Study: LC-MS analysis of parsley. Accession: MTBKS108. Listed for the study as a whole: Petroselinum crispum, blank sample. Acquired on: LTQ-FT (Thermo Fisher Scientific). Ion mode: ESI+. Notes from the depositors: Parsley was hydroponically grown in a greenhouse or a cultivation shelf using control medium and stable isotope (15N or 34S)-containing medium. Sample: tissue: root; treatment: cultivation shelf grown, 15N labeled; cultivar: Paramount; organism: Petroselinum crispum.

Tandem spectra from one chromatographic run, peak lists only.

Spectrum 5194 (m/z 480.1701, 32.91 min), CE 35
294.7925/10
330.7845/20
347.1344/22
361.2221/10
363.2847/10
379.3363/18
389.2975/9
436.1831/8
461.2526/28
462.4729/100

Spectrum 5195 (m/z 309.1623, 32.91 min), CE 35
217.0391/56
245.2123/100
263.1735/9
291.2627/4

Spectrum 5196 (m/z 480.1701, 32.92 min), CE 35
169.0619/22
294.9884/11
319.1208/16
331.0793/19
347.0876/13
419.2200/13
437.2588/17
462.8324/100
463.4583/45
471.8970/23

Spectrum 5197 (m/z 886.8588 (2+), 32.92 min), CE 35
485.3915/46
507.2302/29
607.2741/67
615.4338/61
868.5960/50
933.5518/39
1138.5303/27
1139.5220/55
1165.6608/100
1287.4117/31

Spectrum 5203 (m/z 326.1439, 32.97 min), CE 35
230.9474/24
249.0054/12
268.1500/14
269.1869/65
270.1909/9
273.0461/17
290.3641/11
291.0172/100
307.3021/6
308.1288/6

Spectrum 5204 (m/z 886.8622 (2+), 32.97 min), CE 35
485.4590/52
506.9548/43
607.1776/75
615.4422/62
868.2241/59
868.9286/48
933.6704/37
1139.4128/50
1165.7314/100
1287.3711/53

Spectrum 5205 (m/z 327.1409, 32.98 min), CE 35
230.9471/25
233.0883/4
248.9691/14
251.0581/7
269.2744/5
270.2172/9
273.0524/17
290.9224/100
292.0568/17
309.2944/9

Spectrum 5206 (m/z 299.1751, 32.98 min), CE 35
111.0107/5
169.0555/35
241.1638/100
253.1907/8
281.0718/15

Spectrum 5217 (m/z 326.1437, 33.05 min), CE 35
104.9905/4
231.0088/22
248.9585/18
268.1674/20
269.2098/96
270.2266/13
273.0520/23
291.0809/100
307.1973/6
308.2990/10

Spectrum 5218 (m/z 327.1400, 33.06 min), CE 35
230.9396/22
248.9739/13
251.0260/6
270.2271/10
273.0145/17
290.8820/100
292.0233/14
309.2611/8

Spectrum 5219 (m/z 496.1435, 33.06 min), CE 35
144.9397/20
162.9761/34
302.8918/10
319.7868/33
320.9238/100
334.1959/17
339.0015/38
356.1931/37
477.2118/19
478.3676/16

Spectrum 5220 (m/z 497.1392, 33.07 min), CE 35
144.9572/12
162.9517/38
303.0378/14
319.8352/16
321.0672/100
338.8038/23
357.1951/25
421.1509/11
461.4037/10
479.3586/26

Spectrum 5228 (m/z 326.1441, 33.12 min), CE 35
213.0630/4
231.1477/17
249.0363/18
268.1603/16
269.1941/80
270.2759/10
273.0466/17
291.0825/100
307.1953/8
308.2646/5

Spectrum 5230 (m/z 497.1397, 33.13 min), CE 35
145.0721/7
163.0516/29
302.9929/12
320.3121/11
321.0216/100
338.9498/28
357.2148/31
420.9438/8
478.7666/7
479.4688/18

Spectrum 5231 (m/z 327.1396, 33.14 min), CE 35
231.0326/24
249.0023/14
251.0922/5
270.2096/8
273.0275/16
291.0128/100
292.0346/18
309.2495/5

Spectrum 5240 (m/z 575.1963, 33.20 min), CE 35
162.9980/8
201.1812/8
219.1074/6
237.0555/100
345.1606/5
513.3844/4
557.3495/8

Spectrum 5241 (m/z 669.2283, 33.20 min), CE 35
189.1406/29
207.1434/100
361.2105/5
369.1646/4
451.4324/4
493.3159/5
501.3448/5
651.3543/5

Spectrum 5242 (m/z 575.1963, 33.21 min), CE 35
163.0921/14
205.0445/7
213.0571/8
219.1155/7
237.1534/100
238.0529/28
364.9969/16
479.2184/6
535.0023/8
557.4299/14

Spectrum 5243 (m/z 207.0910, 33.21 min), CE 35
189.0591/100

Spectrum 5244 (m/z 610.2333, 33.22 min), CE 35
275.3329/23
448.4644/43
477.2067/26
492.2556/27
501.4752/35
551.1318/47
575.0977/57
591.5211/44
592.4970/47
600.5038/100

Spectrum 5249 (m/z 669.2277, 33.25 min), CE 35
189.0971/25
207.0725/100
339.1634/6
501.4127/5
651.3535/6

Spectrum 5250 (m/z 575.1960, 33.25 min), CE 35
163.0479/16
218.9684/5
237.1341/100
399.1429/8
556.3884/5
557.3895/11

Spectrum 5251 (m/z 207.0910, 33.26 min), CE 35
189.0617/100

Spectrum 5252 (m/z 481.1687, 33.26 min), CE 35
169.0025/21
300.9498/27
331.0963/53
331.9677/20
333.2161/34
350.9976/20
444.2548/29
445.3498/41
462.5358/83
463.1710/100

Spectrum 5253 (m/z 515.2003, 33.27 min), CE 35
146.8912/6
189.0730/56
207.0900/100
353.3352/8
393.4438/4
435.1754/8
496.7349/9
497.3912/27
505.8803/6
506.9905/5

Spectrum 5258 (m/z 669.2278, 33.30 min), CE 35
189.0400/24
206.0393/8
207.0266/100
339.1050/5
501.2659/9

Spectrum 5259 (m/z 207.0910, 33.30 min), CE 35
189.0535/100

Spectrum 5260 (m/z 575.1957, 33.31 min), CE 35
163.0320/14
189.2249/6
237.1343/100
251.2804/7
345.1444/4
399.0226/8
413.0802/6
530.6599/7
542.5355/4
557.2410/12

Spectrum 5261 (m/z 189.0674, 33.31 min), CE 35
145.0328/11
146.9601/100

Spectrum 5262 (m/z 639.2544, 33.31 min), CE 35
189.0740/50
207.0269/100
445.9645/5
506.1194/6
507.2199/5
575.0786/8
576.3427/7
602.9716/6
620.2476/7
621.3596/21

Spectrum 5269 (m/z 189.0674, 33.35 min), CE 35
145.0161/12
146.9583/100

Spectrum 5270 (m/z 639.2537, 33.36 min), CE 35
189.0593/38
207.0539/100
477.2128/8
506.3917/12
594.7952/4
620.3378/6
621.4027/12

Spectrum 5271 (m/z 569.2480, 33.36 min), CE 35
189.0688/56
207.1510/100
550.2112/9
551.1208/9

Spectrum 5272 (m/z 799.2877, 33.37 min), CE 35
236.0052/35
237.1219/39
551.4089/45
575.1395/100
667.4149/37
680.5955/46
755.0178/54
755.6558/70
769.7589/53
781.3044/55

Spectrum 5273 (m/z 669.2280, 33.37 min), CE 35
189.1147/32
207.1345/100
207.9897/21
339.1882/11
461.4449/8
501.0497/6
507.2696/10
573.6211/6
613.1594/9
649.6656/6

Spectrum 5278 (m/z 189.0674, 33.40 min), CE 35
145.1412/10
146.9736/100

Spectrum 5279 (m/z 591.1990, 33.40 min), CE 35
189.1324/53
206.1320/5
207.0495/100
573.3415/5

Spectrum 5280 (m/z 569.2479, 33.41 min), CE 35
189.1206/51
207.0011/100
550.3462/4

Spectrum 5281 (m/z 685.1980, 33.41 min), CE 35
207.1292/80
511.1170/44
563.2847/29
591.3853/63
609.3068/43
610.5418/52
649.1354/28
659.9642/27
666.1896/67
667.3230/100

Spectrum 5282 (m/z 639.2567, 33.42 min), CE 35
189.0771/61
206.1389/7
207.1374/100
477.3329/6
506.3709/6
533.2195/7
556.2446/5
574.8273/13
620.5059/13
621.3932/19

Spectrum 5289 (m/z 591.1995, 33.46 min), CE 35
189.0210/47
207.0151/100

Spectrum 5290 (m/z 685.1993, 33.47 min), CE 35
207.1628/100
511.2083/45
525.4876/17
541.4459/17
590.4153/18
591.2204/63
609.4180/88
623.5903/54
666.8719/86
667.6749/38

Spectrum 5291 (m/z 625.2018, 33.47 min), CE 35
189.0049/74
206.1450/7
207.0571/100
281.0555/13
282.1235/12
358.2866/4
462.1061/5
463.2852/7
579.3232/5
607.3799/14

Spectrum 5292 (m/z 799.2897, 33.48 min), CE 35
237.1891/65
485.0261/6
575.1448/100
665.7717/13
669.4286/5
708.8707/5
749.3027/6
755.5901/18
769.7551/15
781.0052/20

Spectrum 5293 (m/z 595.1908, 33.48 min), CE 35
189.0144/52
206.2487/11
207.1488/100
345.1367/4
346.2717/6
576.1774/5
577.2267/12

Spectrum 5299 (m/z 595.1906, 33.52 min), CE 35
189.0309/55
205.9927/6
207.0379/100
577.3120/4

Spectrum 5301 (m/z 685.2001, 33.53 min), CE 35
207.0827/100
481.5108/13
511.0193/22
511.8323/21
523.2272/14
552.3776/20
566.6132/12
591.2702/43
624.1362/19
667.4612/15

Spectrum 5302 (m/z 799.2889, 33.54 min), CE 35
237.0885/65
487.2803/7
518.9509/16
565.3903/7
575.1381/100
755.3733/18
769.1156/8
770.0485/21
781.3110/15
790.7340/9

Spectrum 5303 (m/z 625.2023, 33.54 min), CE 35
189.1116/60
206.9528/100
282.1361/4
606.7510/6
607.4368/5

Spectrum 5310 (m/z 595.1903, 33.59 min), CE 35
189.0076/47
207.0089/100

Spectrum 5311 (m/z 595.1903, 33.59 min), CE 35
189.0203/49
207.0186/100

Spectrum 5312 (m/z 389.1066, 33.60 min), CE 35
195.0721/22
300.7467/28
325.2290/21
331.1213/52
331.7802/45
343.3288/39
353.0904/66
357.3596/20
370.6683/65
371.3193/100

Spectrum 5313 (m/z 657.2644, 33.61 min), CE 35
189.1038/56
207.1815/100
277.0981/7
379.1141/11
397.2164/21
415.0471/22
451.1732/7
487.3066/4
638.4722/5
639.3552/9

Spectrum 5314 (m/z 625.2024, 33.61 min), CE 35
189.0894/48
206.0448/7
207.1573/100
208.1289/4
237.1012/5
238.0616/5
255.0269/25
256.2054/10
606.3241/5
607.3181/10

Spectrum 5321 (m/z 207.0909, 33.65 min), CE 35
189.0327/100

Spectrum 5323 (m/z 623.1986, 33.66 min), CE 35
207.0882/6
237.1915/7
255.0093/100
416.7191/9

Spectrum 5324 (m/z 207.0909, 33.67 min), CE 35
190.0333/100

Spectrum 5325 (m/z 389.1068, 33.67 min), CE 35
207.2210/14
267.1010/19
295.3128/26
331.2287/60
343.0218/57
353.0716/64
358.2464/21
370.6584/34
371.4494/100
379.8113/19

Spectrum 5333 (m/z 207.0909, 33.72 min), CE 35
189.0207/100

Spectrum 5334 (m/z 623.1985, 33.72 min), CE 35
207.1070/4
237.0271/8
255.0293/100
416.9186/6
